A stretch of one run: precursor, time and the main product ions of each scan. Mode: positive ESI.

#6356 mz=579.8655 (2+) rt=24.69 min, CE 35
(128.954, 100%),(658.775, 42%),(393.864, 34%)

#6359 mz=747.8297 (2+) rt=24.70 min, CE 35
(128.954, 100%),(499.829, 75%),(870.704, 49%),(888.715, 15%),(764.739, 8%),
(500.331, 4%),(658.775, 4%)

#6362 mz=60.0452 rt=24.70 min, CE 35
(60.045, 100%)

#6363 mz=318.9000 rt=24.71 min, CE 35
(128.954, 100%),(274.910, 29%),(234.918, 6%)

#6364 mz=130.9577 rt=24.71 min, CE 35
(130.958, 100%),(62.983, 17%)

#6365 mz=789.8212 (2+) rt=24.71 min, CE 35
(128.954, 100%),(910.697, 78%),(870.704, 19%),(764.740, 8%),(519.826, 6%),
(911.701, 4%)

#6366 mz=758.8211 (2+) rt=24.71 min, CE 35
(128.954, 100%),(910.696, 72%),(870.704, 20%),(764.740, 9%),(888.716, 4%)

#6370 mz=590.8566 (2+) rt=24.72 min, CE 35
(128.954, 100%),(413.860, 58%),(698.768, 29%),(658.775, 24%)

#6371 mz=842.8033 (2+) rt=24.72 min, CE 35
(572.807, 100%),(128.954, 67%),(976.668, 33%),(1016.661, 26%),(1082.633, 14%),
(870.704, 13%),(573.309, 7%),(764.740, 6%)

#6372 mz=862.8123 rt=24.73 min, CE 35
(128.954, 100%),(552.811, 86%)

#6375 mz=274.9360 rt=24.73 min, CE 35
(128.954, 100%),(234.918, 5%)

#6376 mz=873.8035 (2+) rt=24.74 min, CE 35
(572.807, 100%),(128.954, 51%),(976.668, 29%),(1016.661, 23%),(870.704, 13%),
(1082.633, 12%),(573.309, 7%),(764.740, 4%)

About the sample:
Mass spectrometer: Q Exactive
Sample: run type: pooled QC; method: HILIC positive mode DDA; chromatography: HILIC; SeQuant ZIC- pHILIC (150 x 2.1mm,5um); material: Marine particulate matter
Project: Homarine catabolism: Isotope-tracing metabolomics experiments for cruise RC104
